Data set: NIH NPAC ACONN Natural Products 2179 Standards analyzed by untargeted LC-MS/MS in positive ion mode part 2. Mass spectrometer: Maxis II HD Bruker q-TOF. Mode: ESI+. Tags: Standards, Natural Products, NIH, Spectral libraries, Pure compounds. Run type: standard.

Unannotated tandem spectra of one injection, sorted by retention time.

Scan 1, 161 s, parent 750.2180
mass = [137.0658,207.0667,211.0690,239.0799,257.0957,293.1029,295.2065,305.0962,306.1029,566.7193];
h = [24,100,31,24,46,29,34,33,35,31];

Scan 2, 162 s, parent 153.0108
mass = [78.9970,88.9930,97.0076,101.0126,104.9954,118.0161,123.0076,140.9805,141.0156,141.9853];
h = [27,23,100,11,11,28,14,25,12,12];

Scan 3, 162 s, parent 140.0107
mass = [78.9960,88.9915,96.9835,97.0063,98.9761,99.0039,100.9444,120.9906,124.9628,125.0003];
h = [36,17,18,100,20,100,18,20,30,29];

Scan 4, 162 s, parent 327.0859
mass = [155.8944,168.9954,173.9048,186.9273,188.0023,188.9236,199.0460,223.1480,229.0462,248.9296];
h = [33,23,100,19,20,43,21,27,36,60];

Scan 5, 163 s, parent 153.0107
mass = [78.9964,97.0068,101.0130,104.9955,109.0091,118.0117,123.0079,138.9957,140.9817,141.0205];
h = [76,100,58,20,24,19,23,15,28,15];

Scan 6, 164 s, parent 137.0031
mass = [77.9877,86.0036,86.9924,87.9991,95.0087,95.9982,97.0022,104.0147,108.0121,116.0066];
h = [19,34,72,8,100,45,10,56,9,29];

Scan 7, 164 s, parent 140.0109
mass = [78.9940,87.1147,88.9933,90.9924,97.0065,99.0034,117.0168,119.0072,124.9619,127.9522];
h = [35,29,38,29,91,100,91,39,43,51];

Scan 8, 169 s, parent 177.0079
mass = [86.0039,86.9981,95.0091,96.0052,104.0139,105.0104,116.0053,117.0029,117.9981,125.0121];
h = [29,13,100,28,54,11,26,15,13,15];

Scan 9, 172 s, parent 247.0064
mass = [90.9018,143.0118,153.8944,159.0079,168.9177,168.9908,171.9042,186.9281,187.0022,189.9153];
h = [25,53,33,100,24,41,40,78,66,21];

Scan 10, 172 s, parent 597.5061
mass = [95.0120,136.9741,154.9845,172.9948,507.4973,519.4919,528.4974,528.9931,529.4955,537.4965];
h = [11,16,22,10,8,42,100,19,13,10];

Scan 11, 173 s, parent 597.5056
mass = [395.4818,442.4951,451.4935,498.4958,507.4937,519.4937,528.4968,529.0046,529.5063,537.4981];
h = [11,10,15,10,18,34,100,14,13,20];

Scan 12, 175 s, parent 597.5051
mass = [136.9770,282.2562,395.4886,507.5115,519.4984,519.9897,528.4941,528.9996,545.9530,565.9650];
h = [10,10,13,12,26,11,100,26,17,18];

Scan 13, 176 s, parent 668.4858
mass = [79.0533,81.0303,226.2182,265.2284,282.2544,283.2562,284.2553,404.3645,651.4852,668.4861];
h = [3,3,5,2,44,4,3,18,2,100];

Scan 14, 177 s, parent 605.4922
mass = [152.9485,154.9416,155.9352,170.9570,188.9691,545.4896,545.9896,546.4902,565.9709,575.4956];
h = [42,10,18,100,22,64,25,12,13,12];

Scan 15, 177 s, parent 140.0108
mass = [76.9632,78.9991,88.9921,91.9652,97.0058,99.0009,101.9969,107.0088,119.0150,124.9632];
h = [21,17,32,22,81,100,47,25,35,75];

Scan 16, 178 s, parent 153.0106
mass = [78.9954,97.0064,104.9937,108.9918,109.0179,122.9697,123.0163,139.0054,140.9760,141.0173];
h = [9,100,11,10,10,10,10,11,12,39];

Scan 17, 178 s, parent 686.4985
mass = [265.2265,282.2541,283.2568,404.3659,405.3665,649.4980,667.5177,668.4894,669.4871,686.4998];
h = [5,51,11,25,9,7,11,8,5,100];

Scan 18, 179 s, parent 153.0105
mass = [74.9297,78.9969,88.9929,97.0067,101.0134,106.9739,109.0127,138.9997,141.0163,141.9856];
h = [22,50,11,100,31,12,11,18,20,19];

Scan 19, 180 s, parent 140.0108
mass = [79.0000,80.9898,88.9908,97.0052,99.0040,110.0059,118.9888,119.8359,120.9901,124.9635];
h = [20,24,18,67,100,9,18,11,9,34];

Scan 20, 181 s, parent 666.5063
mass = [81.0326,121.1010,226.2164,282.2544,283.2581,386.3566,404.3658,405.3636,648.4940,666.5087];
h = [5,3,3,60,6,5,18,4,7,100];

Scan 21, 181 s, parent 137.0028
mass = [77.9860,86.0036,86.9938,95.0091,95.9983,104.0120,108.0151,116.0053,116.9968,124.9906];
h = [26,26,60,100,71,28,5,17,5,6];

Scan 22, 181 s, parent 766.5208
mass = [141.0604,213.0751,221.0779,226.2159,282.2538,283.2651,404.3620,405.3675,748.5145,766.5237];
h = [4,5,3,4,36,5,21,6,6,100];

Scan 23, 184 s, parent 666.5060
mass = [226.2174,282.2554,283.2574,386.3547,404.3654,405.3676,630.4871,648.4978,649.5047,666.5084];
h = [4,52,7,3,18,5,4,10,3,100];

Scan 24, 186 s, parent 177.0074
mass = [86.0039,86.9968,95.0085,96.0060,97.0032,104.0140,105.0127,116.0061,117.0033,125.0110];
h = [23,14,100,34,11,43,9,18,11,6];

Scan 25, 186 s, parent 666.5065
mass = [226.2160,282.2557,283.2535,404.3627,405.3658,588.1801,630.4974,648.4959,649.4955,666.5046];
h = [8,62,10,21,8,7,8,11,6,100];

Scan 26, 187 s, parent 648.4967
mass = [81.0335,105.0677,226.2189,282.2545,283.2536,386.3627,387.3594,404.3651,630.4938,648.4949];
h = [8,5,9,52,9,9,5,13,7,100];

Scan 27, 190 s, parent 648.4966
mass = [81.0335,95.0846,121.1008,226.2175,265.2302,282.2553,283.2585,404.3636,405.3689,648.4976];
h = [2,2,2,3,2,29,6,7,2,100];

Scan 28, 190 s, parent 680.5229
mass = [81.0334,105.0695,282.2546,283.2559,386.3604,404.3669,405.3684,648.4940,649.4967,680.5239];
h = [5,4,55,8,3,22,3,8,3,100];

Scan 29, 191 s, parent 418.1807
mass = [223.0396,247.0419,260.0489,261.0566,262.0599,274.0654,288.0798,302.0926,332.1427,418.1802];
h = [11,6,11,20,14,10,12,8,16,100];

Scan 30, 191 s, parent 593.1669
mass = [167.0355,207.0657,208.0703,219.0647,249.0764,273.0786,435.1095,575.1567,576.1629,593.1682];
h = [45,100,11,15,16,7,8,53,18,37];

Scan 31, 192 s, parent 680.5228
mass = [107.0482,226.2160,282.2556,283.2593,386.3525,404.3651,405.3676,648.4977,649.4994,680.5226];
h = [3,5,65,9,5,26,4,12,3,100];

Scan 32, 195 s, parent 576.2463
mass = [79.0213,121.1008,189.0094,251.0077,293.0196,495.0686,507.2373,507.7387,533.3524,537.2433];
h = [48,16,15,20,18,32,100,51,18,24];

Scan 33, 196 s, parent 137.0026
mass = [76.9987,77.9870,86.0032,86.9931,87.9944,95.0092,96.0001,97.0016,104.0129,116.0055];
h = [10,18,29,85,10,100,85,7,30,27];

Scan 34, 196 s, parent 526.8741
mass = [93.0707,95.0473,111.0430,163.0761,168.1494,207.1053,266.2586,267.2593,386.3531,387.3620];
h = [30,20,26,22,27,27,75,18,100,30];

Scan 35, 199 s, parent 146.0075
mass = [86.0095,87.9969,88.9497,90.9479,95.9986,97.0018,98.9570,104.0139,116.0054,116.9078];
h = [26,19,22,55,97,25,22,100,22,20];

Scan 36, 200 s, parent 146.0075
mass = [77.9867,86.9949,90.9435,95.0085,95.9985,104.0120,107.0018,107.9775,115.9774,134.9177];
h = [22,33,28,26,100,49,30,20,40,37];

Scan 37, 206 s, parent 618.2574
mass = [183.1139,184.0983,229.1196,302.1316,303.1331,304.1339,390.1483,530.2429,531.2461,618.2596];
h = [22,100,28,93,19,17,23,67,17,82];

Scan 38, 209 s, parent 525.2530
mass = [137.1333,163.0393,164.0423,181.0500,215.0700,351.1969,369.2079,370.2131,387.2180,429.2274];
h = [10,100,10,10,16,15,84,21,17,27];

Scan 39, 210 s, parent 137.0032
mass = [77.9873,86.0042,86.9930,87.9905,95.0088,95.9978,102.9522,104.0152,116.0052,119.9191];
h = [24,39,68,11,100,64,6,28,25,6];

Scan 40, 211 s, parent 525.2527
mass = [163.0396,181.0496,187.1470,189.1656,215.0720,351.1956,369.2076,370.2109,387.2187,429.2281];
h = [96,15,10,11,13,19,100,15,15,36];

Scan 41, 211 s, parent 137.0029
mass = [77.9879,86.0028,86.9929,87.9281,95.0086,95.9980,97.0028,104.0136,107.9875,116.0059];
h = [51,81,98,11,100,85,13,75,12,31];

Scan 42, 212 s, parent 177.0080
mass = [86.0033,86.9933,95.0086,96.0058,97.0039,104.0140,105.0114,116.0051,117.0034,118.0012];
h = [38,22,100,36,14,50,14,20,20,13];

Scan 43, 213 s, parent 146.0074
mass = [70.9574,86.0045,86.9967,88.9675,90.9496,95.0105,96.0002,104.0148,113.0237,117.9111];
h = [18,26,26,21,22,38,37,100,15,15];

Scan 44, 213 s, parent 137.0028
mass = [77.9874,86.0051,86.9926,95.0088,95.9987,97.0040,102.9528,104.0141,108.0076,116.0067];
h = [37,28,75,91,100,13,14,70,9,25];

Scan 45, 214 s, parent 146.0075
mass = [86.0037,88.9703,90.9466,95.0051,96.9934,102.9510,108.9576,119.9211,134.9189,136.9158];
h = [100,35,65,38,46,45,47,33,91,25];

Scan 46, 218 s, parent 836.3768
mass = [232.0540,302.1317,303.1354,304.1299,305.1208,312.1615,348.1376,390.1489,391.1515,392.1454];
h = [11,100,17,20,10,5,15,81,17,15];

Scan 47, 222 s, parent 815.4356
mass = [163.0393,164.0474,205.1589,367.1920,371.2235,372.2281,427.2130,428.2180,429.2275];
h = [63,3,7,3,24,4,100,24,4];

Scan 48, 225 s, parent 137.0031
mass = [73.9820,77.9866,86.0028,86.9931,95.0091,95.9984,104.0141,107.9890,116.0026,125.0135];
h = [9,8,21,89,100,77,37,10,7,17];

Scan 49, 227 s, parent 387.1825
mass = [161.0603,163.0383,179.0702,188.9649,189.0535,214.0840,235.0606,245.0471,284.1685,328.1581];
h = [100,70,27,19,28,17,26,18,17,23];

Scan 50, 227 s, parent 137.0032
mass = [77.0025,77.9867,86.0020,86.9926,94.9931,95.0085,95.9992,104.0157,116.9957,125.0074];
h = [9,16,21,79,15,77,100,51,11,20];

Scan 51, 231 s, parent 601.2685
mass = [70.0648,114.0536,116.0703,245.0611,302.1317,304.1276,513.2538,514.2571,515.2548,601.2697];
h = [13,19,36,9,33,7,100,25,15,66];

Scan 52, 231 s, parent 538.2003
mass = [87.0439,105.0332,231.0445,232.0522,245.0602,302.1301,388.1696,389.1731,390.1643,538.2024];
h = [7,16,8,8,22,19,100,21,15,29];

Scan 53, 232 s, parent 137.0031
mass = [77.9857,86.0033,86.9929,94.0609,95.0087,95.9977,104.0115,108.0122,116.0055,125.0102];
h = [21,45,100,9,50,87,16,16,26,9];

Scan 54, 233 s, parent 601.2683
mass = [70.0639,114.0551,116.0707,302.1341,414.1483,480.1951,513.2558,514.2552,515.2432,601.2710];
h = [27,17,44,63,19,20,98,44,19,100];

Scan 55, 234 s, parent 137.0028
mass = [77.9905,86.0022,86.9938,95.0090,95.0832,95.9990,104.0143,108.0045,116.0077,125.0089];
h = [6,10,67,81,9,100,17,7,9,8];

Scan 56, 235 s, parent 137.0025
mass = [77.9925,86.9938,95.0095,95.9983,97.0017,102.9533,104.0140,109.9910,116.0040,125.0090];
h = [11,62,100,83,17,14,60,11,30,21];

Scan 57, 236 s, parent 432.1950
mass = [231.0464,232.0513,245.0590,258.0684,302.1317,344.1784,345.1812,346.1774,390.1836,432.1953];
h = [14,39,12,22,51,100,17,14,15,23];

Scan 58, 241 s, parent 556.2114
mass = [232.0538,233.0564,244.0533,245.0633,258.0671,302.1336,416.2007,417.2028,418.1989,556.2123];
h = [10,4,6,5,4,12,100,16,13,24];

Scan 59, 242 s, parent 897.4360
mass = [391.1943,451.2105,452.2161,469.2207,470.2244,879.3679,879.4260,880.4375,881.4374,897.4393];
h = [5,100,30,29,8,6,25,14,4,60];

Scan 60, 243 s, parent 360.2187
mass = [157.0645,175.0388,176.0349,209.0464,212.0490,269.1180,270.1217,304.1605,325.1808,342.2078];
h = [5,6,11,5,9,100,15,11,28,5];
